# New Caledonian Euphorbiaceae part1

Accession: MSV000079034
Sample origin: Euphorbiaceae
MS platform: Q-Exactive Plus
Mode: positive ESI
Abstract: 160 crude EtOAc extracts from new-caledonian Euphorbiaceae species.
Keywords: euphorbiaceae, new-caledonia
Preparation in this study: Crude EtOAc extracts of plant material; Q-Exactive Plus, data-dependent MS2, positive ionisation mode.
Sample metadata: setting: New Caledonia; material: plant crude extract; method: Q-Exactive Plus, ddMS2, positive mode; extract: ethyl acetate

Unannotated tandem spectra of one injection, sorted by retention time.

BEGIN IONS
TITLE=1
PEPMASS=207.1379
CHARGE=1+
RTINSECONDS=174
207.1376 999
189.1272 254
161.1321 272
149.0959 789
147.1166 420
137.0959 344
121.1012 323
119.0855 311
107.0856 399
71.0496 270
END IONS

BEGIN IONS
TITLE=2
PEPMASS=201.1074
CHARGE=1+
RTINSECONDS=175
201.1071 281
159.1129 37
147.0616 69
145.0978 38
129.0516 472
112.0450 43
111.0416 999
101.0576 767
83.0476 217
55.0536 585
END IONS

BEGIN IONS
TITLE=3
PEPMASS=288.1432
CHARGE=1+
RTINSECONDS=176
288.1428 617
241.1895 103
196.0907 71
195.0872 999
147.1135 58
133.0982 62
119.0830 52
95.0837 81
94.0633 99
81.0685 59
END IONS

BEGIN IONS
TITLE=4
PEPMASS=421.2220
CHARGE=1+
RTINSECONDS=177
421.2216 999
363.2430 34
362.2389 275
227.1750 9
209.1635 12
114.0908 105
96.0808 15
END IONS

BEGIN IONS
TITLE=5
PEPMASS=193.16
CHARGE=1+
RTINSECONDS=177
193.1589 999
175.1482 756
135.1168 697
133.1012 714
123.0805 361
109.1013 432
109.0650 369
107.0858 801
95.0859 372
71.0497 365
END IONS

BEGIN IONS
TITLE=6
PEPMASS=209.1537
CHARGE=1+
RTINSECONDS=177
209.1535 74
191.1429 262
173.1325 80
151.1117 156
149.0961 62
135.0804 214
123.0806 109
109.1014 82
109.0650 999
107.0858 67
END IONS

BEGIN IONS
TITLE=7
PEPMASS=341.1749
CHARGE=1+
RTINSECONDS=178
326.1512 189
177.0909 667
165.0910 171
163.0751 169
151.0753 964
147.0803 143
137.0596 999
133.0648 548
121.0648 113
114.0915 310
END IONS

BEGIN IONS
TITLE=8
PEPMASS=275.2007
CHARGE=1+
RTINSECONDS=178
275.2002 956
230.1173 357
147.1166 716
133.1011 999
119.0857 853
107.0857 368
105.0701 844
93.0703 430
91.0546 397
81.0703 560
END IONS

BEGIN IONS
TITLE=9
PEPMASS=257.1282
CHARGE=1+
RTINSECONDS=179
257.1280 369
242.1046 530
230.1169 257
229.1330 999
229.0976 382
228.0883 360
212.1068 296
202.1222 161
164.0703 198
122.0600 140
END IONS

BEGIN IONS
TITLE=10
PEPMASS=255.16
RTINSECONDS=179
191.1064 369
167.1065 269
163.1115 397
149.0960 760
145.1010 581
131.0855 505
121.1013 229
85.0652 999
79.0547 172
71.0497 198
END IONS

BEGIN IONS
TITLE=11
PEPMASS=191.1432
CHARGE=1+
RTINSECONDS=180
191.1428 999
173.1324 555
149.0959 221
135.0804 866
133.1011 253
131.0855 488
121.1012 284
109.1013 827
109.0650 222
107.0857 347
END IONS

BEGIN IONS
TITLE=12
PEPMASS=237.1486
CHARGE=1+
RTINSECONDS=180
237.1481 583
191.1064 400
181.0858 201
163.1116 454
159.1166 236
149.0959 999
145.1010 891
131.0854 620
121.1012 307
107.0857 242
END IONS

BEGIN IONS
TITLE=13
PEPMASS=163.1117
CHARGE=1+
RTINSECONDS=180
163.1116 999
145.1011 605
135.1168 356
117.0700 295
107.0858 475
105.0701 202
93.0702 526
84.9601 355
81.0703 201
79.0547 334
END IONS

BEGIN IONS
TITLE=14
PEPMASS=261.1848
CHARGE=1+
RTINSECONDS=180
261.1849 207
219.1018 87
216.1827 94
215.1793 999
201.0908 152
159.1168 208
121.1014 79
107.0858 81
95.0859 93
81.0704 59
END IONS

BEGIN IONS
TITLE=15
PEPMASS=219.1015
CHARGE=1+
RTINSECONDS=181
219.1012 430
201.0907 393
189.0907 999
175.0749 148
174.0673 426
159.0802 293
157.0646 176
145.1010 157
141.0696 158
131.0854 379
END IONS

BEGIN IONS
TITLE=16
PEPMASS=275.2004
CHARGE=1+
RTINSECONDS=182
275.2001 999
147.1166 680
133.1010 793
119.0856 649
107.0857 308
105.0701 709
95.0859 309
93.0702 297
91.0545 331
81.0703 406
END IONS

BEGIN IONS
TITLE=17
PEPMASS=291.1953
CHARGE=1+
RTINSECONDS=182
291.1942 999
149.0957 606
145.1010 571
135.0804 809
131.0855 529
119.0856 547
107.0856 588
95.0857 558
93.0701 588
81.0704 625
END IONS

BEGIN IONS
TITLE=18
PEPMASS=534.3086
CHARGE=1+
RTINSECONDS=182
534.3081 999
476.3272 50
475.3250 311
114.0915 36
END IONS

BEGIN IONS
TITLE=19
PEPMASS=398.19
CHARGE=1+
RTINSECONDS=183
398.1862 919
246.0661 137
245.0629 999
209.1651 64
115.0950 60
114.0914 524
107.0857 36
96.0812 48
69.0703 43
63.9433 105
END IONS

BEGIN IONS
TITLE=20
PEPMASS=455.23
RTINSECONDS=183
455.2246 999
358.2699 49
341.2416 96
340.2581 50
245.1855 83
228.1592 301
227.1749 89
209.1642 68
114.0914 954
96.0808 44
END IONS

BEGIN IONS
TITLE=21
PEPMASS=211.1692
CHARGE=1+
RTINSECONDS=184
137.0594 138
135.1166 376
133.1009 146
113.0961 148
99.0442 999
95.0857 193
81.0703 137
81.0338 184
71.0496 348
69.0704 128
END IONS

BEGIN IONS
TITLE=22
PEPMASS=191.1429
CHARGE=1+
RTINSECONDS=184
191.1427 999
173.1322 498
149.0957 212
145.1010 226
135.0802 399
133.1009 260
131.0854 641
121.1011 314
109.1013 420
107.0856 328
END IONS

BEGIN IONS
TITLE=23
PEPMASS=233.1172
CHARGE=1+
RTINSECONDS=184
233.1169 668
215.1065 449
205.1221 243
203.1064 999
189.0900 175
188.0830 740
184.0882 178
174.1038 214
173.0958 171
172.0881 214
END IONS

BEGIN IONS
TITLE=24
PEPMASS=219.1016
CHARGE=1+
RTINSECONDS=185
219.1011 443
201.0905 410
189.0906 999
174.0672 467
159.1165 308
159.0802 360
157.0644 187
145.1008 228
131.0853 392
105.0699 184
END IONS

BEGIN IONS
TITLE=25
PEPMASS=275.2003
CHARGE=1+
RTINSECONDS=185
275.2000 999
161.1322 278
147.1165 699
133.1010 735
119.0855 589
107.0856 238
105.0700 633
95.0858 267
91.0545 311
81.0702 259
END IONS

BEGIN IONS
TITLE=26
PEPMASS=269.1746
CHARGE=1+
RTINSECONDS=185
149.1323 284
107.0857 439
95.0857 316
93.0701 729
83.0859 274
81.0703 999
79.0546 322
69.0704 262
67.0548 726
57.0341 325
END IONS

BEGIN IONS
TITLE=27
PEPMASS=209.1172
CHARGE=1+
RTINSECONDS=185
149.0958 885
145.1009 570
131.0854 999
121.1010 523
121.0649 495
109.0649 592
107.0857 684
93.0701 539
81.0703 476
69.0704 590
END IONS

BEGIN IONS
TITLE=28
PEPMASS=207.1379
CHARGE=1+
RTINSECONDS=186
207.1376 853
189.1269 498
165.1270 694
151.0751 375
149.0958 564
147.1165 999
119.0856 466
109.0649 474
107.0856 794
69.0704 891
END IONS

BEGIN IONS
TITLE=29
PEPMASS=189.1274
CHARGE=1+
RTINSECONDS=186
189.1271 999
171.1165 772
161.0959 192
159.1167 145
156.0931 285
147.1167 219
147.0802 115
145.1010 205
133.1012 94
119.0856 149
END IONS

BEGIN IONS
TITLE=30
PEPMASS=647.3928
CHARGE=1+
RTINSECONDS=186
647.3922 999
589.4120 37
588.4089 243
114.0918 18
END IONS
